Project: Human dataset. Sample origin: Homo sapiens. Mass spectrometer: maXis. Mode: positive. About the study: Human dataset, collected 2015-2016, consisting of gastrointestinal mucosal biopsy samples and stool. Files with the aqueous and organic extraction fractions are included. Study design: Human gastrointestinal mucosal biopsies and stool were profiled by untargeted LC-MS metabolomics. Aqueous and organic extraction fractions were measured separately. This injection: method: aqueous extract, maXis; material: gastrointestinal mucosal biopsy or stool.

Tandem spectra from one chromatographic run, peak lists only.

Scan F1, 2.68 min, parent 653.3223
  (120.0803 | 0.22)
  (152.0569 | 0.08)
  (156.0568 | 0.08)
  (159.0709 | 0.15)
  (175.1137 | 0.25)
  (203.1168 | 0.15)
  (210.0871 | 0.08)
  (215.0953 | 0.08)
  (217.1174 | 0.10)
  (231.1153 | 0.11)
  (235.9866 | 0.08)
  (249.1219 | 0.14)
  (259.1067 | 0.10)
  (259.1362 | 0.24)
  (260.1397 | 0.12)
  (276.1652 | 0.10)
  (278.1350 | 0.08)
  (306.0459 | 0.13)
  (323.1084 | 0.08)
  (360.1873 | 0.19)
  (406.7465 | 0.08)
  (410.0284 | 0.08)
  (438.2555 | 0.08)
  (499.5965 | 0.09)
  (523.5905 | 0.08)
  (550.4347 | 0.08)
  (583.2330 | 0.09)
  (653.3221 | 1.00)

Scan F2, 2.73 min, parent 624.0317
  (331.9526 | 0.02)
  (393.9691 | 0.04)
  (413.9744 | 0.02)
  (415.9707 | 0.02)
  (455.9851 | 0.04)
  (475.9917 | 0.04)
  (477.9878 | 0.06)
  (540.0048 | 0.14)
  (541.0066 | 0.02)
  (558.0155 | 0.04)
  (622.0287 | 1.00)
  (624.0319 | 0.02)

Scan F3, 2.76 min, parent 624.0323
  (393.9691 | 0.03)
  (413.9762 | 0.02)
  (455.9854 | 0.02)
  (475.9923 | 0.03)
  (477.9880 | 0.06)
  (540.0042 | 0.12)
  (558.0146 | 0.05)
  (622.0287 | 1.00)
  (624.0304 | 0.02)

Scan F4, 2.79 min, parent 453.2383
  (110.0710 | 1.00)
  (118.0710 | 0.19)
  (120.0841 | 0.21)
  (127.0884 | 0.19)
  (129.1010 | 0.27)
  (130.0856 | 0.19)
  (136.0739 | 0.33)
  (152.0533 | 0.26)
  (157.0939 | 0.20)
  (160.1021 | 0.18)
  (167.0898 | 0.50)
  (169.0943 | 0.22)
  (186.1229 | 0.20)
  (195.0850 | 0.34)
  (196.0887 | 0.18)
  (197.1235 | 0.19)
  (207.1229 | 0.22)
  (209.0853 | 0.20)
  (214.1137 | 0.20)
  (225.1031 | 0.21)
  (227.1032 | 0.22)
  (235.1170 | 0.41)
  (244.1325 | 0.19)
  (254.1516 | 0.19)
  (258.1429 | 0.22)
  (292.1342 | 0.20)
  (334.1558 | 0.19)
  (408.2149 | 0.23)

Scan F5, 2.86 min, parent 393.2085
  (51.9694 | 0.05)
  (70.0413 | 0.05)
  (120.0802 | 0.15)
  (129.1012 | 0.07)
  (136.0593 | 0.13)
  (136.0793 | 0.05)
  (136.9303 | 0.05)
  (150.0565 | 0.05)
  (153.0592 | 0.05)
  (153.9581 | 0.05)
  (155.0957 | 0.06)
  (156.1213 | 0.05)
  (157.0989 | 0.05)
  (184.1104 | 0.05)
  (186.1333 | 0.06)
  (216.1011 | 0.05)
  (226.1039 | 0.05)
  (238.1443 | 0.05)
  (247.9239 | 0.06)
  (282.1089 | 0.05)
  (328.6848 | 0.05)
  (329.1791 | 0.07)
  (331.1709 | 0.05)
  (347.9920 | 0.05)
  (353.9055 | 0.05)
  (359.1512 | 0.06)
  (362.1858 | 0.05)
  (393.2081 | 1.00)

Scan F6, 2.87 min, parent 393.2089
  (102.0632 | 0.04)
  (110.0686 | 0.11)
  (120.0804 | 0.12)
  (129.1014 | 0.06)
  (136.0612 | 0.09)
  (147.1150 | 0.06)
  (155.0808 | 0.04)
  (159.0896 | 0.04)
  (168.1084 | 0.04)
  (186.1289 | 0.04)
  (212.1102 | 0.04)
  (221.1339 | 0.04)
  (226.1170 | 0.06)
  (235.1172 | 0.04)
  (237.1331 | 0.05)
  (243.0858 | 0.06)
  (253.0971 | 0.05)
  (254.1218 | 0.05)
  (283.7089 | 0.04)
  (311.1711 | 0.05)
  (327.1676 | 0.04)
  (335.1765 | 0.05)
  (343.1329 | 0.05)
  (347.1852 | 0.06)
  (355.2006 | 0.05)
  (360.6875 | 0.05)
  (380.2172 | 0.04)
  (393.2085 | 1.00)

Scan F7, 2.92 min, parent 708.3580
  (106.0506 | 0.21)
  (129.1021 | 1.00)
  (159.0765 | 0.27)
  (168.1040 | 0.21)
  (183.1489 | 0.56)
  (185.0925 | 0.35)
  (187.0692 | 0.24)
  (195.0746 | 0.19)
  (212.1398 | 0.18)
  (213.0861 | 0.18)
  (221.1397 | 0.18)
  (240.1346 | 0.40)
  (241.1368 | 0.20)
  (258.1072 | 0.39)
  (274.0970 | 0.30)
  (313.1862 | 0.44)
  (359.1481 | 0.21)
  (424.2163 | 0.21)
  (472.2740 | 0.19)
  (480.2336 | 0.21)
  (481.2392 | 0.18)
  (497.2400 | 0.19)
  (554.2555 | 0.19)
  (571.3107 | 0.22)
  (577.2904 | 0.19)
  (585.2972 | 0.25)
  (585.3270 | 0.18)
  (656.3552 | 0.25)

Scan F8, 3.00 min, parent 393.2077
  (75.9330 | 0.04)
  (97.0281 | 0.03)
  (100.9717 | 0.03)
  (110.0702 | 0.04)
  (117.0666 | 0.03)
  (120.0798 | 0.07)
  (127.0854 | 0.05)
  (129.0748 | 0.03)
  (129.1016 | 0.04)
  (136.0610 | 0.21)
  (147.1111 | 0.04)
  (150.0638 | 0.03)
  (171.1110 | 0.03)
  (195.0775 | 0.03)
  (197.1040 | 0.04)
  (199.0985 | 0.03)
  (211.1093 | 0.04)
  (223.1515 | 0.04)
  (228.0719 | 0.04)
  (231.1068 | 0.04)
  (235.1398 | 0.05)
  (243.0830 | 0.03)
  (246.0869 | 0.03)
  (258.9516 | 0.03)
  (294.9781 | 0.03)
  (304.1432 | 0.03)
  (339.2409 | 0.03)
  (393.2086 | 1.00)

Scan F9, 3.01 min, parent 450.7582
  (110.0674 | 0.38)
  (113.0687 | 0.27)
  (115.0839 | 0.19)
  (129.1007 | 1.00)
  (136.0756 | 0.74)
  (147.0758 | 0.19)
  (158.0916 | 0.21)
  (171.1166 | 0.25)
  (183.1005 | 0.19)
  (187.1055 | 0.41)
  (199.1817 | 0.18)
  (200.1385 | 0.43)
  (201.1215 | 0.30)
  (202.1314 | 0.20)
  (215.1039 | 0.36)
  (229.1168 | 0.19)
  (241.0797 | 0.18)
  (256.9403 | 0.18)
  (275.1754 | 0.22)
  (276.1747 | 0.21)
  (297.1576 | 0.20)
  (300.1730 | 0.20)
  (315.1750 | 0.22)
  (315.2070 | 0.19)
  (329.1876 | 0.19)
  (346.2061 | 0.21)
  (382.2354 | 0.22)
  (442.2748 | 0.25)

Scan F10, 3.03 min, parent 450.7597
  (110.0721 | 0.32)
  (129.1017 | 1.00)
  (136.0737 | 0.28)
  (147.0772 | 0.45)
  (169.0975 | 0.19)
  (173.1306 | 0.20)
  (175.1165 | 0.16)
  (185.1612 | 0.17)
  (187.1042 | 0.45)
  (195.0747 | 0.18)
  (198.1490 | 0.13)
  (199.1775 | 0.19)
  (200.1424 | 0.42)
  (201.1236 | 0.30)
  (210.1251 | 0.18)
  (215.1008 | 0.29)
  (228.1349 | 0.18)
  (251.1176 | 0.15)
  (258.1543 | 0.14)
  (275.1684 | 0.23)
  (297.1577 | 0.14)
  (299.1667 | 0.20)
  (314.1745 | 0.13)
  (328.1879 | 0.14)
  (346.2118 | 0.15)
  (359.1525 | 0.15)
  (422.2347 | 0.17)
  (442.2717 | 0.22)

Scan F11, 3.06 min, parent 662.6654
  (129.1019 | 0.29)
  (136.0600 | 0.34)
  (140.0719 | 0.28)
  (146.0608 | 0.19)
  (152.0525 | 0.20)
  (183.1494 | 0.31)
  (184.1068 | 0.26)
  (187.0702 | 0.22)
  (187.1436 | 0.24)
  (199.1071 | 0.20)
  (216.1347 | 0.25)
  (221.1234 | 0.25)
  (240.1345 | 0.19)
  (257.1709 | 0.18)
  (258.1033 | 0.19)
  (266.1484 | 0.35)
  (308.1594 | 0.24)
  (310.1632 | 0.18)
  (313.1890 | 0.24)
  (325.1844 | 0.31)
  (326.1858 | 0.39)
  (408.1961 | 0.26)
  (417.1512 | 0.18)
  (424.2156 | 0.22)
  (428.2078 | 0.18)
  (456.2086 | 0.20)
  (543.2784 | 0.25)
  (622.0259 | 1.00)

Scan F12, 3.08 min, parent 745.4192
  (115.0856 | 0.11)
  (129.0658 | 0.08)
  (145.0608 | 0.08)
  (159.1085 | 0.07)
  (166.0939 | 0.07)
  (167.0996 | 0.07)
  (231.0989 | 0.07)
  (242.1148 | 0.11)
  (242.1859 | 0.08)
  (248.1196 | 0.10)
  (253.1675 | 0.25)
  (275.1122 | 0.07)
  (283.1400 | 0.07)
  (312.0493 | 0.07)
  (358.0083 | 0.08)
  (371.2473 | 0.11)
  (395.0730 | 0.07)
  (458.1043 | 0.07)
  (469.8575 | 0.07)
  (480.2773 | 0.07)
  (514.9658 | 0.08)
  (539.0679 | 0.08)
  (567.6169 | 0.09)
  (614.8097 | 0.08)
  (617.3657 | 0.24)
  (666.3167 | 0.07)
  (708.6117 | 0.07)
  (745.4174 | 1.00)

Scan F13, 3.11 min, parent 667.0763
  (102.0539 | 0.09)
  (110.0714 | 0.29)
  (129.1019 | 0.86)
  (130.0527 | 0.16)
  (136.0752 | 0.11)
  (148.0604 | 0.26)
  (156.0743 | 0.13)
  (171.1128 | 0.09)
  (173.1276 | 0.23)
  (181.1062 | 0.09)
  (185.0910 | 0.11)
  (187.1429 | 0.09)
  (201.1216 | 0.30)
  (229.1148 | 0.09)
  (242.1844 | 0.14)
  (253.0945 | 0.09)
  (258.0931 | 0.09)
  (284.1601 | 0.09)
  (343.2397 | 0.14)
  (350.0998 | 0.14)
  (435.2040 | 0.11)
  (481.1968 | 0.12)
  (506.1894 | 0.09)
  (539.9996 | 0.12)
  (558.2614 | 0.09)
  (622.0266 | 1.00)
  (623.0318 | 0.14)
  (628.2552 | 0.10)

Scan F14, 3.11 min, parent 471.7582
  (110.0707 | 0.66)
  (129.0658 | 0.23)
  (129.1035 | 0.43)
  (136.0589 | 0.22)
  (136.0756 | 0.27)
  (141.0644 | 0.23)
  (183.1473 | 0.25)
  (185.0948 | 0.17)
  (195.1114 | 0.23)
  (199.1095 | 0.35)
  (201.1266 | 0.25)
  (203.1078 | 0.34)
  (208.1109 | 0.27)
  (216.1373 | 0.22)
  (242.1443 | 0.23)
  (243.0779 | 0.18)
  (247.1324 | 0.25)
  (248.1274 | 0.23)
  (258.0977 | 0.54)
  (263.1162 | 0.23)
  (264.1014 | 0.18)
  (275.1253 | 1.00)
  (276.1259 | 0.33)
  (279.1313 | 0.24)
  (314.1034 | 0.23)
  (322.1689 | 0.21)
  (370.6933 | 0.31)
  (443.2089 | 0.21)

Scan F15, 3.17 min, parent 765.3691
  (110.0708 | 0.76)
  (129.1019 | 0.13)
  (166.0607 | 0.15)
  (175.1189 | 0.43)
  (181.1063 | 0.23)
  (192.0770 | 0.15)
  (209.1025 | 0.66)
  (210.1049 | 0.14)
  (213.0841 | 0.18)
  (238.1327 | 0.18)
  (258.1078 | 0.15)
  (266.1241 | 0.26)
  (280.1376 | 0.14)
  (337.1958 | 0.70)
  (338.1993 | 0.13)
  (365.1484 | 0.13)
  (365.1923 | 0.57)
  (366.1952 | 0.12)
  (408.2330 | 0.32)
  (436.2320 | 0.20)
  (437.2302 | 0.14)
  (488.2787 | 0.21)
  (651.8100 | 0.17)
  (652.3080 | 0.46)
  (715.8398 | 0.34)
  (716.3308 | 0.25)
  (756.3492 | 0.15)
  (765.3669 | 1.00)

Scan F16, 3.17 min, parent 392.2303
  (110.0700 | 0.27)
  (112.0859 | 0.15)
  (120.0802 | 0.37)
  (129.1012 | 0.49)
  (130.0847 | 0.13)
  (136.0608 | 1.00)
  (137.0623 | 0.14)
  (147.1099 | 0.16)
  (150.0541 | 0.14)
  (172.1426 | 0.13)
  (175.1197 | 0.16)
  (181.0573 | 0.14)
  (213.0884 | 0.12)
  (215.1338 | 0.19)
  (226.1561 | 0.17)
  (227.0637 | 0.14)
  (233.0927 | 0.14)
  (234.0880 | 0.13)
  (243.0886 | 0.24)
  (245.0807 | 0.14)
  (253.1144 | 0.20)
  (254.1681 | 0.17)
  (270.1202 | 0.13)
  (323.1068 | 0.19)
  (326.2100 | 0.16)
  (337.1353 | 0.14)
  (341.1271 | 0.19)
  (355.1706 | 0.14)

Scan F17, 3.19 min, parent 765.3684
  (110.0708 | 0.86)
  (111.0743 | 0.16)
  (112.0838 | 0.22)
  (136.0725 | 0.19)
  (157.0945 | 0.46)
  (164.1188 | 0.26)
  (175.1200 | 0.25)
  (181.1078 | 0.24)
  (199.1082 | 0.17)
  (209.1036 | 0.72)
  (237.0922 | 0.17)
  (248.1162 | 0.18)
  (249.1271 | 0.17)
  (258.1086 | 0.18)
  (292.1343 | 0.17)
  (309.1678 | 0.17)
  (337.1967 | 1.00)
  (365.1947 | 0.73)
  (366.1969 | 0.21)
  (408.2366 | 0.26)
  (417.2425 | 0.19)
  (436.2278 | 0.24)
  (488.2915 | 0.23)
  (622.2906 | 0.22)
  (651.8058 | 0.32)
  (652.3035 | 0.21)
  (745.3867 | 0.29)
  (765.3643 | 0.78)

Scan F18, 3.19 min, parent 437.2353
  (110.0728 | 0.07)
  (112.0817 | 0.04)
  (113.0899 | 0.04)
  (120.0806 | 0.12)
  (129.1019 | 0.09)
  (158.0903 | 0.05)
  (159.1110 | 0.05)
  (162.0886 | 0.05)
  (181.0985 | 0.07)
  (184.1113 | 0.05)
  (187.1019 | 0.04)
  (201.1188 | 0.05)
  (203.1073 | 0.04)
  (213.1377 | 0.04)
  (217.0822 | 0.04)
  (226.0831 | 0.05)
  (243.0850 | 0.05)
  (257.1187 | 0.04)
  (260.1461 | 0.05)
  (264.1240 | 0.04)
  (341.1154 | 0.05)
  (341.1878 | 0.05)
  (368.1477 | 0.04)
  (377.2077 | 0.04)
  (389.2097 | 0.04)
  (390.2518 | 0.05)
  (396.0980 | 0.04)
  (437.2342 | 1.00)

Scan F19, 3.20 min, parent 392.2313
  (110.0706 | 0.14)
  (119.0841 | 0.09)
  (120.0790 | 0.12)
  (127.0879 | 0.12)
  (129.1030 | 0.18)
  (136.0610 | 1.00)
  (137.0686 | 0.15)
  (155.0824 | 0.14)
  (159.0882 | 0.09)
  (167.1202 | 0.10)
  (169.0957 | 0.09)
  (172.0827 | 0.13)
  (178.1389 | 0.10)
  (198.1015 | 0.12)
  (199.0745 | 0.09)
  (215.1401 | 0.11)
  (226.1532 | 0.11)
  (227.0997 | 0.20)
  (233.0946 | 0.09)
  (238.0902 | 0.09)
  (243.0867 | 0.27)
  (252.1092 | 0.12)
  (261.0960 | 0.09)
  (267.0889 | 0.16)
  (307.1353 | 0.10)
  (325.1446 | 0.09)
  (326.1885 | 0.09)
  (386.7139 | 0.09)

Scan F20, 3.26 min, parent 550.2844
  (102.0528 | 0.38)
  (104.0530 | 0.31)
  (120.0802 | 0.28)
  (129.1021 | 0.78)
  (136.0635 | 0.49)
  (147.1127 | 0.31)
  (155.0786 | 0.26)
  (159.0745 | 0.23)
  (159.1103 | 0.25)
  (173.0900 | 0.23)
  (173.1288 | 0.83)
  (185.0899 | 0.50)
  (201.1253 | 0.26)
  (202.1269 | 0.32)
  (203.1012 | 1.00)
  (213.0807 | 0.28)
  (217.0810 | 0.44)
  (230.1489 | 0.44)
  (243.0930 | 0.49)
  (245.0768 | 0.46)
  (255.1433 | 0.24)
  (350.1676 | 0.27)
  (376.1161 | 0.28)
  (384.2475 | 0.26)
  (388.2914 | 0.27)
  (445.2494 | 0.24)
  (473.2809 | 0.23)
  (488.7397 | 0.24)

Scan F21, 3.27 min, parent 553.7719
  (102.0548 | 0.59)
  (104.0522 | 0.20)
  (114.0562 | 0.23)
  (129.1019 | 1.00)
  (130.0854 | 0.37)
  (130.1050 | 0.15)
  (147.1124 | 0.28)
  (171.0790 | 0.18)
  (173.1300 | 0.19)
  (195.1126 | 0.16)
  (200.0709 | 0.14)
  (201.0877 | 0.20)
  (219.0782 | 0.35)
  (226.1519 | 0.14)
  (227.0663 | 0.30)
  (230.1487 | 0.45)
  (243.0987 | 0.25)
  (245.0767 | 0.51)
  (246.1588 | 0.14)
  (247.0752 | 0.18)
  (260.1963 | 0.37)
  (261.0901 | 0.20)
  (341.1818 | 0.18)
  (358.1251 | 0.30)
  (376.1144 | 0.20)
  (388.2966 | 0.31)
  (477.1673 | 0.15)
  (489.3398 | 0.28)

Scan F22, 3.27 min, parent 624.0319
  (393.9690 | 0.03)
  (413.9763 | 0.02)
  (475.9937 | 0.03)
  (477.9889 | 0.04)
  (540.0051 | 0.12)
  (558.0157 | 0.04)
  (622.0290 | 1.00)
  (624.0330 | 0.02)

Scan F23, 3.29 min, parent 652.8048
  (102.0541 | 0.20)
  (129.1022 | 1.00)
  (130.0856 | 0.28)
  (130.1054 | 0.15)
  (147.1123 | 0.27)
  (152.0586 | 0.10)
  (171.1142 | 0.10)
  (184.1068 | 0.16)
  (209.0902 | 0.15)
  (213.0858 | 0.29)
  (226.1167 | 0.59)
  (227.1172 | 0.17)
  (240.1326 | 0.35)
  (244.1296 | 0.49)
  (244.1643 | 0.14)
  (258.1441 | 0.36)
  (276.1514 | 0.20)
  (314.1824 | 0.10)
  (332.1293 | 0.15)
  (344.1280 | 0.23)
  (355.1719 | 0.11)
  (373.1649 | 0.11)
  (389.2379 | 0.11)
  (415.1670 | 0.16)
  (455.1653 | 0.10)
  (544.2057 | 0.35)
  (585.2454 | 0.11)
  (652.8016 | 0.50)

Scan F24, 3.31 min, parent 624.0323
  (393.9692 | 0.04)
  (413.9759 | 0.02)
  (415.9711 | 0.03)
  (455.9854 | 0.03)
  (475.9926 | 0.02)
  (477.9883 | 0.04)
  (540.0059 | 0.11)
  (558.0170 | 0.03)
  (622.0291 | 1.00)
  (624.0307 | 0.02)

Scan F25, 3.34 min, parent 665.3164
  (129.1025 | 0.30)
  (136.0746 | 0.36)
  (155.0819 | 0.12)
  (181.0627 | 0.06)
  (183.0756 | 0.07)
  (183.1077 | 0.08)
  (187.0902 | 0.07)
  (197.1244 | 0.08)
  (231.1282 | 0.07)
  (242.1848 | 0.07)
  (251.1011 | 0.08)
  (253.0950 | 0.15)
  (304.1328 | 0.06)
  (335.1766 | 0.06)
  (346.1507 | 0.06)
  (423.2097 | 0.06)
  (442.1774 | 0.06)
  (455.9854 | 0.06)
  (461.2497 | 0.06)
  (468.2153 | 0.08)
  (533.2319 | 0.06)
  (534.2238 | 0.07)
  (540.0065 | 0.14)
  (558.0101 | 0.07)
  (603.0375 | 0.07)
  (622.0270 | 1.00)
  (623.0334 | 0.14)
  (624.0302 | 0.08)

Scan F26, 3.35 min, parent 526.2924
  (112.0855 | 0.22)
  (120.0789 | 0.13)
  (129.1011 | 0.70)
  (130.0869 | 0.27)
  (136.0729 | 0.17)
  (147.1129 | 0.41)
  (155.0834 | 0.13)
  (157.0608 | 0.14)
  (168.1007 | 0.16)
  (187.1056 | 0.13)
  (189.0896 | 0.21)
  (195.1220 | 0.13)
  (197.1629 | 0.20)
  (201.1199 | 0.17)
  (215.1365 | 0.24)
  (217.0826 | 0.14)
  (225.1577 | 0.15)
  (226.1546 | 0.19)
  (244.1646 | 1.00)
  (272.1246 | 0.12)
  (283.1364 | 0.12)
  (290.0962 | 0.32)
  (356.1555 | 0.13)
  (456.2482 | 0.15)
  (483.2486 | 0.12)
  (488.1699 | 0.12)
  (491.2386 | 0.12)
  (507.3019 | 0.12)

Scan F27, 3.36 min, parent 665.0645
  (110.0711 | 0.14)
  (120.0835 | 0.15)
  (129.1024 | 0.30)
  (130.0486 | 0.07)
  (136.0748 | 0.40)
  (141.0650 | 0.06)
  (152.0556 | 0.06)
  (155.0818 | 0.08)
  (171.0740 | 0.06)
  (200.1034 | 0.06)
  (223.1041 | 0.15)
  (231.1247 | 0.12)
  (253.0971 | 0.10)
  (297.1191 | 0.08)
  (301.1159 | 0.06)
  (327.1642 | 0.06)
  (383.1921 | 0.07)
  (412.7377 | 0.07)
  (432.2344 | 0.06)
  (434.1651 | 0.06)
  (492.3020 | 0.06)
  (533.2267 | 0.06)
  (534.2352 | 0.07)
  (558.0172 | 0.10)
  (566.2781 | 0.06)
  (622.0273 | 1.00)
  (623.0311 | 0.17)
  (628.3401 | 0.14)

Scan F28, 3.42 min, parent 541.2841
  (110.0737 | 0.21)
  (120.0788 | 0.24)
  (129.1037 | 0.54)
  (136.0746 | 0.23)
  (156.0770 | 0.38)
  (169.0491 | 0.18)
  (172.1101 | 0.18)
  (173.1235 | 0.19)
  (187.0709 | 0.19)
  (199.0753 | 0.18)
  (199.1056 | 0.20)
  (200.1387 | 0.20)
  (203.0989 | 0.19)
  (205.0851 | 0.17)
  (226.1161 | 0.24)
  (227.1083 | 0.18)
  (238.0982 | 1.00)
  (239.1050 | 0.34)
  (240.0963 | 0.55)
  (241.0983 | 0.22)
  (256.1128 | 0.23)
  (258.1051 | 0.18)
  (268.1349 | 0.23)
  (285.0163 | 0.21)
  (286.1422 | 0.28)
  (287.1423 | 0.18)
  (303.1124 | 0.18)
  (326.1762 | 0.25)

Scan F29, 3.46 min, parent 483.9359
  (110.0718 | 0.35)
  (120.0810 | 0.32)
  (129.1018 | 1.00)
  (136.0737 | 0.25)
  (143.1171 | 0.14)
  (156.0772 | 0.28)
  (169.0615 | 0.22)
  (171.1136 | 0.23)
  (171.1461 | 0.58)
  (172.1493 | 0.16)
  (183.1164 | 0.17)
  (185.0874 | 0.17)
  (186.0874 | 0.30)
  (187.0728 | 0.20)
  (216.1403 | 0.15)
  (228.1307 | 0.26)
  (239.1086 | 0.19)
  (240.0974 | 0.17)
  (257.1177 | 0.17)
  (259.1629 | 0.15)
  (284.1963 | 0.16)
  (302.1240 | 0.14)
  (319.1403 | 0.19)
  (339.1861 | 0.17)
  (365.2224 | 0.16)
  (447.2314 | 0.28)
  (481.2609 | 0.98)
  (482.2655 | 0.25)

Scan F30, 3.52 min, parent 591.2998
  (110.0708 | 0.03)
  (111.0738 | 0.03)
  (129.1018 | 0.03)
  (156.0087 | 0.03)
  (157.1331 | 0.02)
  (169.1358 | 0.02)
  (181.1064 | 0.02)
  (185.0898 | 0.03)
  (199.0675 | 0.02)
  (201.0844 | 0.02)
  (213.0892 | 0.03)
  (217.0807 | 0.02)
  (223.1572 | 0.02)
  (240.1299 | 0.02)
  (254.1441 | 0.02)
  (285.0207 | 0.03)
  (307.0018 | 1.00)
  (308.0039 | 0.14)
  (308.9976 | 0.37)
  (310.0014 | 0.05)
  (314.0009 | 0.03)
  (325.0085 | 0.02)
  (369.6840 | 0.03)
  (372.1912 | 0.02)
  (439.7090 | 0.02)
  (498.2556 | 0.02)
